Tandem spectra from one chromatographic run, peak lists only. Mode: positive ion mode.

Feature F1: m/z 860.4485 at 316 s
# over 33%
267.1334 / 381.1748 / 476.2423 / 494.2641 / 777.9124 / 778.4133 / 851.4396 / 851.9410
# 8 to 33%
216.0996 / 228.1306 / 263.1360 / 329.1749 / 363.1686 / 364.1623 / 382.1860 / 442.2718 / 495.2651 / 604.8167 / 613.8110 / 614.3239 / 670.3805 / 670.8597 / 671.8633 / 727.8919 / 778.9253 / 842.4236 / 852.4313 / 852.9346

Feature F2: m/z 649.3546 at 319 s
# over 33%
229.1527
# 8 to 33%
104.0516 / 172.1213 / 202.0804 / 217.1363 / 218.1410 / 226.0875 / 227.1885 / 230.1588 / 245.1310 / 315.1670 / 342.2356 / 344.1984 / 357.1734 / 381.2323 / 392.2301 / 401.2253 / 428.2547 / 468.2629 / 470.2599 / 482.3151 / 496.2926 / 541.2748 / 570.3522 / 598.3516 / 600.3552 / 641.3579 / 643.3368

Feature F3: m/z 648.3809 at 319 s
# over 33%
229.1549
# 8 to 33%
86.0954 / 101.0716 / 201.1227 / 217.1378 / 230.1560 / 245.1299 / 315.1671 / 342.2364 / 357.1791 / 400.2574 / 428.2466 / 457.2970 / 527.2741 / 570.3573 / 580.3650 / 583.3499 / 585.3210 / 598.3527 / 646.6227
# up to 8%
120.0788 / 143.1143 / 200.1387 / 380.7302 / 442.2616 / 485.2772 / 554.3324 / 593.8385

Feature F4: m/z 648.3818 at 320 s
# over 33%
229.1529
# 8 to 33%
230.1581 / 287.1669 / 400.2566 / 470.2615 / 485.2699 / 598.3622 / 640.3637
# up to 8%
129.1022 / 141.1013 / 202.0797 / 217.1167 / 231.1610 / 243.1254 / 315.1605 / 354.1624 / 357.1795 / 383.2231 / 428.2610 / 442.2716 / 443.2650 / 521.2610 / 570.3799 / 623.3428 / 642.1062 / 643.3157 / 645.8274 / 646.7347

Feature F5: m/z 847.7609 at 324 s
# over 33%
807.9983 / 847.7595
# 8 to 33%
203.0805 / 204.0974 / 229.1413 / 231.0948 / 255.1617 / 345.1942 / 456.2830 / 500.7191 / 538.2953 / 632.3403 / 692.0181 / 759.7296 / 768.8511 / 780.9398 / 781.2191 / 789.4046 / 798.4432 / 809.2187 / 839.9904 / 843.6181 / 843.9025 / 844.1191 / 844.1615 / 844.3777 / 845.9938 / 846.0883

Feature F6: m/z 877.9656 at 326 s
# over 33%
216.0960 / 295.1653 / 382.1945 / 495.2820 / 665.3877 / 686.8689 / 721.3773 / 721.8858 / 777.3608 / 777.9199 / 778.4220 / 778.9199 / 786.9214 / 793.4519 / 794.4486
# 8 to 33%
182.0793 / 201.1196 / 296.1771 / 515.2302 / 594.3448 / 630.3278 / 670.3804 / 687.3716 / 687.8726 / 730.8818 / 779.9295 / 787.4208 / 877.9694

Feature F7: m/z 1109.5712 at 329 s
# over 33%
403.1830
# 8 to 33%
404.1852 / 516.2633 / 817.3967 / 1109.5836
# up to 8%
227.1134 / 279.1275 / 314.1447 / 355.2513 / 366.1539 / 517.2654 / 615.3281 / 657.2186 / 702.3641 / 703.3665 / 818.3987 / 879.0652 / 930.5201 / 1013.1119 / 1021.5795 / 1022.0382 / 1022.5367 / 1043.5635 / 1044.5553 / 1073.1844 / 1104.6315 / 1105.5868 / 1106.7443

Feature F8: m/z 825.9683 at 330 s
# over 33%
306.1504 / 434.2418 / 547.3290 / 646.3938 / 825.9672
# 8 to 33%
129.1004 / 234.1209 / 262.1187 / 308.1513 / 390.1730 / 435.2376 / 519.2224 / 520.2173 / 548.3317 / 549.3387 / 647.3931 / 666.2894 / 738.9166 / 739.4181 / 759.4777 / 760.4767 / 767.4293 / 779.3690
# up to 8%
235.1258 / 242.1824 / 633.3351 / 768.8994 / 780.3729

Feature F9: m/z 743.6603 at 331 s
# over 33%
184.0721
# 8 to 33%
136.0782 / 182.0814 / 185.0923 / 361.6813 / 373.1859 / 398.2345 / 403.1841 / 410.1479 / 437.2913 / 498.1845 / 529.3130 / 604.5564 / 616.3055 / 636.1399 / 646.3748 / 677.5535 / 683.8757 / 689.3828 / 716.7258 / 719.8842 / 729.6290 / 735.8691 / 736.0965 / 737.6552 / 740.1384 / 741.1638 / 743.6615

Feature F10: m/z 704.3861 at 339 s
# over 33%
184.0734 / 704.3798
# 8 to 33%
339.2849 / 466.2889
# up to 8%
136.0750 / 159.0908 / 203.1787 / 240.1468 / 248.1013 / 274.2724 / 338.2705 / 340.2888 / 364.2643 / 377.2369 / 466.7729 / 484.2247 / 488.2975 / 525.0273 / 536.7618 / 548.6379 / 564.5436 / 566.3610 / 579.0676 / 610.0110 / 621.1741 / 630.6511 / 683.7139 / 685.7419

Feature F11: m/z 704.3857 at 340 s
# over 33%
184.0736
# 8 to 33%
337.2711 / 339.2871 / 364.2589 / 704.3867
# up to 8%
136.0745 / 173.1280 / 185.0852 / 185.1746 / 187.1110 / 283.1137 / 340.2818 / 401.2311 / 431.2278 / 461.2873 / 516.8712 / 572.2923 / 584.2468 / 610.6906 / 611.6201 / 629.3541 / 643.5483 / 689.8875 / 693.4213 / 696.1888 / 700.3875 / 700.6122 / 702.5555

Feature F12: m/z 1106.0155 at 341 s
# over 33%
1106.0099
# 8 to 33%
687.3619 / 1067.0402 / 1101.8214 / 1102.0702 / 1102.2842
# up to 8%
281.1736 / 339.1335 / 435.2740 / 439.2365 / 455.2383 / 490.2097 / 518.3143 / 519.7900 / 523.7702 / 609.3694 / 771.8577 / 792.3684 / 812.1233 / 812.3837 / 850.2823 / 911.1171 / 931.4561 / 962.4529 / 997.5259 / 1032.7268 / 1101.1418 / 1102.8340

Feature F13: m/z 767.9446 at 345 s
# over 33%
184.0740 / 767.9443
# 8 to 33%
136.0746 / 187.1445 / 215.1370 / 216.1417 / 272.1565 / 302.1549 / 393.2223 / 403.2041 / 404.2004 / 498.2680 / 506.3066 / 516.2811 / 517.2850 / 602.3600 / 619.3918 / 649.8751 / 650.3983 / 650.8810 / 702.3604 / 723.4126 / 732.4674 / 732.5006 / 766.4038
# up to 8%
375.1999 / 633.3535 / 733.5007

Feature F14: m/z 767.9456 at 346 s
# over 33%
184.0741 / 767.9424
# 8 to 33%
187.1429 / 215.1367 / 237.1265 / 272.1620 / 273.1617 / 327.1964 / 359.2578 / 375.2069 / 393.2224 / 403.2085 / 404.2066 / 488.3021 / 498.2638 / 516.2802 / 517.2895 / 619.3837 / 649.8857 / 650.3826 / 650.8834 / 651.8647 / 657.8740 / 684.8672 / 702.3575 / 718.7769 / 723.9217 / 758.9343

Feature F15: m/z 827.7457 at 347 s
# over 33%
136.0746 / 253.1199 / 825.8547
# 8 to 33%
254.1281 / 403.7195 / 453.2212 / 475.7099 / 515.2534 / 515.7225 / 665.3986 / 667.2786 / 668.7867 / 700.0052 / 701.9885 / 702.8115 / 705.7818 / 716.8287 / 717.3160 / 734.8637 / 737.3763 / 752.3372 / 752.8581 / 753.8394 / 756.1106 / 798.0659 / 808.8744 / 809.8771 / 825.3585

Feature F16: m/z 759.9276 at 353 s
# over 33%
184.0727
# 8 to 33%
86.0971 / 229.1536 / 274.0928 / 366.1381 / 521.5016
# up to 8%
129.1002 / 185.0909 / 186.0756 / 204.0829 / 213.1565 / 277.1714 / 285.1575 / 292.1014 / 292.1228 / 435.8622 / 502.4965 / 520.5048 / 616.2171 / 665.8782 / 666.0618 / 682.5571 / 703.3879 / 705.3583 / 747.9557 / 756.1326 / 756.7455 / 757.5302

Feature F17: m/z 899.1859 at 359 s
# over 33%
229.1534
# 8 to 33%
230.1587 / 243.1845 / 271.1745 / 357.1746 / 430.4642 / 456.2936 / 541.7922 / 585.3278 / 604.7657 / 623.3315 / 641.3510 / 651.0511 / 692.3685 / 772.9119 / 779.8859 / 787.0953 / 792.9055 / 843.7994 / 868.6285 / 870.5121 / 887.4991 / 893.5156 / 896.1395 / 896.3136 / 897.5168
# up to 8%
387.3290 / 461.7378

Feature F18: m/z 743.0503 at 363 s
# over 33%
184.0727
# up to 8%
185.0743 / 185.1619 / 203.1044 / 243.1299 / 267.1163 / 276.1331 / 283.1309 / 314.1418 / 323.1461 / 437.1868 / 448.1159 / 462.3424 / 508.2310 / 516.2705 / 538.2625 / 541.2543 / 556.2626 / 578.3062 / 603.5383 / 604.8206 / 605.2581 / 606.3227 / 609.5837 / 649.3348 / 734.8698 / 735.3657 / 740.5484

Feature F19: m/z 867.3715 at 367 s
# over 33%
453.1667
# 8 to 33%
454.1698 / 455.1667
# up to 8%
437.1895

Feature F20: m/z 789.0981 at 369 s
# over 33%
184.0701 / 415.2101 / 437.1924 / 488.2493 / 559.2972 / 605.5490 / 786.5920
# 8 to 33%
86.0967 / 101.0691 / 119.0864 / 185.0743 / 215.1414 / 229.1526 / 278.1563 / 378.2171 / 416.2127 / 431.2378 / 432.2363 / 489.2702 / 560.3163 / 579.3826 / 606.5496 / 632.3849 / 672.3716 / 725.8870 / 739.6094 / 782.9500 / 783.4282

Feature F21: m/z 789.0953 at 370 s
# over 33%
184.0725 / 415.2079 / 488.2531 / 605.5470 / 786.6020
# 8 to 33%
119.0837 / 136.0811 / 281.1422 / 282.1342 / 356.2183 / 416.2074 / 432.2362 / 437.1923 / 489.2585 / 559.2906 / 606.5521 / 672.3780 / 782.4430 / 782.9432
# up to 8%
101.0804 / 171.1054 / 249.1639 / 277.1454 / 374.1994 / 453.1691 / 514.2944 / 560.2858 / 787.4435

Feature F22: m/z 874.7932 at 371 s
# over 33%
215.1380 / 343.1982 / 437.1866 / 872.8087 / 873.1383
# 8 to 33%
118.0844 / 159.0926 / 175.1178 / 187.1423 / 306.1462 / 457.2025 / 462.2431 / 463.2644 / 722.4006 / 723.4130 / 731.3960 / 739.8912 / 789.7623 / 790.0974 / 791.0934 / 793.4224 / 801.0890 / 833.4451 / 834.1111 / 834.4482 / 866.7930 / 872.4789 / 874.7992

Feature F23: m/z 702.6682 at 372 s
# over 33%
184.0721 / 337.2735
# 8 to 33%
255.0953 / 273.1072 / 339.2857 / 364.2603 / 659.3173
# up to 8%
126.0531 / 185.0729 / 229.1204 / 239.1248 / 269.1166 / 338.2780 / 340.2917 / 342.1939 / 386.1915 / 472.1793 / 512.2434 / 513.2493 / 515.2344 / 530.2653 / 559.5088 / 561.5205 / 562.5204 / 598.2725 / 642.2974 / 660.3284 / 669.3160

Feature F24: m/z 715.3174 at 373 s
# over 33%
184.0734 / 715.3197
# 8 to 33%
337.2687 / 438.2099
# up to 8%
106.0540 / 120.0847 / 137.1013 / 144.0736 / 209.0763 / 255.0947 / 280.2617 / 286.1583 / 298.2729 / 330.1588 / 386.0475 / 429.1930 / 437.1863 / 480.1385 / 577.5212 / 626.6437 / 635.8248 / 661.6588 / 674.7059 / 694.8380 / 708.7192 / 709.1398 / 710.6376 / 713.2868

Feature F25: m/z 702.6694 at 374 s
# over 33%
184.0730 / 337.2731
# 8 to 33%
338.2762 / 339.2870 / 364.2604 / 559.5080
# up to 8%
119.0834 / 185.0826 / 227.1772 / 255.0955 / 266.2845 / 268.2614 / 273.1039 / 279.2624 / 286.2738 / 313.2672 / 365.2608 / 387.1913 / 425.2087 / 437.1961 / 438.1911 / 460.2856 / 561.5231 / 563.5360 / 660.3292 / 699.8923 / 700.5190

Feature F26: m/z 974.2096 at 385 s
# over 33%
494.3199 / 500.2698 / 630.6183
# 8 to 33%
159.0902 / 201.1168 / 217.0878 / 234.1072 / 313.1169 / 337.2710 / 387.1996 / 478.2756 / 495.3354 / 501.2682 / 631.6187 / 719.4068 / 954.7340 / 955.7331
# up to 8%
99.0502 / 243.0253 / 264.2660 / 612.6135 / 632.6253 / 648.6353 / 650.6504 / 698.3375 / 867.8152 / 874.2057 / 970.2061

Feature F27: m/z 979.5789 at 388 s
# over 33%
337.2691 / 361.2719 / 502.2928
# 8 to 33%
184.0762 / 338.2776 / 340.2901 / 362.2720 / 363.2788 / 478.2927 / 480.3544 / 482.3211 / 483.3261 / 503.2950 / 520.3392 / 524.2834 / 542.3137 / 543.3268 / 566.3270
# up to 8%
120.0847 / 423.2469 / 479.2965 / 483.2373 / 504.2938 / 521.3474 / 567.3232 / 779.4675 / 922.0337 / 968.5355

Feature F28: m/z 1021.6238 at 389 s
# over 33%
184.0711 / 361.2716 / 520.3363 / 521.3400
# 8 to 33%
362.2742 / 502.2965 / 524.2768 / 542.3174 / 544.3350 / 566.3233
# up to 8%
164.0041 / 185.0767 / 201.1584 / 203.1773 / 366.1367 / 437.1969 / 502.3349 / 503.2946 / 503.3383 / 517.2983 / 524.3466 / 568.3141 / 630.2705 / 633.3661 / 657.4335 / 664.4045 / 759.4096 / 766.5919

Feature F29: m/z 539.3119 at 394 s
# over 33%
104.1070 / 483.2469
# 8 to 33%
337.2707 / 539.3146
# up to 8%
86.0972 / 105.1070 / 146.9810 / 184.0706 / 308.2540 / 455.1956 / 484.2479 / 502.3319 / 509.7675 / 510.2631

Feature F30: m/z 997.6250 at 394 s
# over 33%
520.3375 / 521.3444
# 8 to 33%
104.1091 / 105.1117 / 184.0813 / 522.3485 / 542.3226 / 543.3219 / 544.3412 / 566.3192 / 994.7240
# up to 8%
102.0620 / 251.0882 / 256.1316 / 263.2306 / 361.2789 / 364.1746 / 414.1640 / 480.3327 / 483.2505 / 484.2679 / 492.2753 / 513.1928 / 634.3762 / 667.6381 / 810.9357 / 935.5662 / 964.4123

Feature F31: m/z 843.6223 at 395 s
# over 33%
184.0717 / 544.3378
# 8 to 33%
104.1074 / 282.2784 / 526.3223 / 544.2876 / 545.3412 / 546.3403 / 843.6328
# up to 8%
84.0816 / 196.0767 / 283.2719 / 310.2531 / 368.1520 / 383.0592 / 383.3304 / 405.2179 / 409.3008 / 464.7651 / 467.2456 / 483.2491 / 497.2419 / 507.2483 / 537.3297 / 542.7893 / 723.1476 / 740.5396 / 785.5324

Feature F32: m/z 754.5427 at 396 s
# over 33%
754.5418
# 8 to 33%
184.0724 / 260.1953 / 382.2686 / 495.3535
# up to 8%
86.0949 / 147.1122 / 172.0745 / 268.2250 / 282.2787 / 283.2816 / 313.2724 / 314.2792 / 357.2111 / 361.2743 / 362.2776 / 363.2868 / 373.2766 / 383.2723 / 389.2987 / 392.2882 / 450.3305 / 467.3620 / 468.3618 / 496.3612 / 608.4402 / 611.5392 / 613.5549

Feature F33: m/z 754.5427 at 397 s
# over 33%
313.2720 / 382.2665 / 754.5411
# 8 to 33%
184.0720 / 260.1998 / 282.2751 / 361.2746 / 363.2818 / 383.2720 / 467.3564 / 495.3515 / 611.5377
# up to 8%
121.0982 / 129.1229 / 187.1449 / 200.1380 / 307.2943 / 314.2745 / 337.2751 / 362.2751 / 392.2913 / 437.2046 / 468.3623 / 487.3226 / 496.3607 / 612.5372 / 613.5610 / 615.5652

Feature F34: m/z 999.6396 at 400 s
# over 33%
496.3403
# 8 to 33%
184.0720 / 497.3399 / 518.3228
# up to 8%
104.1047 / 136.0752 / 185.0761 / 186.0798 / 283.1267 / 363.2978 / 479.3307 / 498.3398 / 506.3574 / 519.3182 / 542.3179 / 665.3679

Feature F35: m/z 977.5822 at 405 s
# over 33%
454.2917
# 8 to 33%
313.2724 / 339.2873 / 436.2802 / 455.2945
# up to 8%
314.2751 / 340.2940 / 393.2379 / 437.2832 / 456.2963 / 524.2958

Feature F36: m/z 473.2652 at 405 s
# over 33%
313.2705 / 433.2319
# 8 to 33%
195.0044 / 415.2196 / 467.2135
# up to 8%
97.1044 / 120.0795 / 120.9668 / 137.0984 / 163.9986 / 169.0688 / 186.1292 / 193.1538 / 208.1766 / 228.9786 / 239.2498 / 243.1557 / 248.1800 / 262.1440 / 314.2415 / 314.2683 / 365.1729 / 393.7903 / 434.2334 / 449.1979 / 449.4541 / 450.1950 / 455.2172

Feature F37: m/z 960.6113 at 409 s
# over 33%
339.2880
# 8 to 33%
340.2910 / 480.3062 / 481.3092
# up to 8%
341.2966 / 544.3334

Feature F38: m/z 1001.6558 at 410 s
# over 33%
184.0733 / 522.3527
# 8 to 33%
523.3573
# up to 8%
185.0782 / 339.2919 / 524.3628 / 544.3378

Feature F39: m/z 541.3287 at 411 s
# over 33%
146.9821 / 339.2884 / 485.2633
# 8 to 33%
184.0742 / 240.0988 / 340.2928 / 486.2677 / 541.3280
# up to 8%
86.0921 / 104.1074 / 106.1140 / 124.9984 / 164.9925 / 212.0678 / 266.0397 / 339.3604 / 361.2668 / 372.1896 / 372.6830 / 475.2073 / 511.7882 / 522.3511 / 532.2440

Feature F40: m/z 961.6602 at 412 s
# over 33%
184.0731 / 339.2881 / 440.3106 / 480.3053 / 522.3519
# 8 to 33%
340.2902 / 397.2740 / 422.2983 / 441.3138 / 462.2941 / 481.3102 / 523.3580
# up to 8%
173.0232 / 185.0763 / 216.0647 / 299.2938 / 419.2489 / 442.3173 / 463.2948 / 482.3142 / 504.3449 / 524.2982 / 524.3624 / 544.3353

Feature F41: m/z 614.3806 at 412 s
# over 33%
138.0545 / 168.0664 / 204.0882 / 264.2668 / 502.4953 / 520.5115
# 8 to 33%
110.1044 / 126.0554 / 150.1323 / 176.0909 / 181.0779 / 186.0769 / 220.1333 / 265.2779 / 282.2765 / 298.2076 / 302.3143 / 339.2842 / 366.1414 / 368.1385 / 447.1249 / 485.2717 / 490.5144 / 492.3161 / 503.5010 / 518.2624 / 521.4673 / 521.5040

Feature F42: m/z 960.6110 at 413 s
# over 33%
339.2880 / 480.3070
# 8 to 33%
340.2924 / 462.2961 / 481.3107
# up to 8%
419.2570 / 440.3113 / 463.2997 / 482.3115 / 482.3576

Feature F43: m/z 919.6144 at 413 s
# over 33%
339.2880 / 440.3101 / 480.3066
# 8 to 33%
397.2709 / 422.3023 / 441.3170 / 462.2972 / 481.3116 / 482.3624
# up to 8%
142.0264 / 155.0051 / 184.0718 / 216.0629 / 299.2972 / 308.2920 / 340.2946 / 398.2702 / 419.2558 / 423.3098 / 442.3155 / 463.3043 / 482.3121 / 483.3629 / 504.3394

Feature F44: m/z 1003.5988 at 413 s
# over 33%
480.3073
# 8 to 33%
184.0724 / 339.2880 / 340.2910 / 462.2973 / 481.3120 / 522.3552 / 523.3569
# up to 8%
419.2563 / 463.3010 / 482.3152 / 482.3570 / 524.2983 / 525.3015

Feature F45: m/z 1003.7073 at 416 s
# over 33%
482.3586 / 522.3535 / 1003.7060
# 8 to 33%
483.3621 / 523.3559
# up to 8%
104.1066 / 184.0735 / 484.3642 / 504.3444 / 524.3608

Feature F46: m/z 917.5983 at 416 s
# over 33%
480.3068 / 482.3588
# 8 to 33%
339.2870 / 438.2954 / 483.3625
# up to 8%
104.1070 / 216.0620 / 340.2925 / 420.2859 / 439.3020 / 462.2979 / 481.3098 / 484.3645

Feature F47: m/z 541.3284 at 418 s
# over 33%
485.2644
# 8 to 33%
104.1077
# up to 8%
146.9825 / 184.0730 / 240.1004 / 339.2934 / 486.2763 / 504.3491 / 511.7863 / 539.2847

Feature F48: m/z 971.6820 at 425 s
# over 33%
508.3750
# 8 to 33%
509.3773 / 510.3551
# up to 8%
104.1075 / 264.2682 / 464.3143 / 506.3250 / 506.3619 / 507.3248 / 508.2752 / 511.3572 / 630.6179 / 631.6227

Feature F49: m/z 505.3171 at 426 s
# over 33%
104.1068 / 184.0727
# 8 to 33%
240.0995 / 365.3040
# up to 8%
105.1099 / 124.9997 / 181.0264 / 366.3076

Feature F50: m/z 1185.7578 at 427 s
# over 33%
1185.7582
# 8 to 33%
184.0732 / 585.5076 / 586.5132 / 720.5861 / 724.5164 / 766.5779 / 767.5819 / 768.6017 / 770.6099 / 771.5888
# up to 8%
366.1564 / 383.1736 / 464.3042 / 483.3756 / 501.2405 / 718.5929 / 721.5912 / 721.8459 / 725.5523 / 756.0704 / 756.5252 / 756.5639 / 783.5648 / 808.5694 / 1169.7855 / 1183.6870 / 1183.8669

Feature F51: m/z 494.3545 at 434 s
# over 33%
184.0736 / 353.3038
# 8 to 33%
104.1084 / 125.0004 / 322.3094 / 354.3058 / 393.2897
# up to 8%
83.0501 / 83.0879 / 86.0953 / 95.0830 / 98.9832 / 99.0433 / 109.1021 / 121.1022 / 124.0160 / 126.0261 / 127.0301 / 155.0102 / 181.0238 / 240.0953 / 319.3198 / 355.3078 / 452.3567 / 478.3604 / 494.3576

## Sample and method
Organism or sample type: Homo sapiens
Instrument: maXis
Sample: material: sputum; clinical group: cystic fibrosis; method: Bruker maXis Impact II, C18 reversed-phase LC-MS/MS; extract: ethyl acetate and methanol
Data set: Longitudinal CF Sputum Samples
Accession: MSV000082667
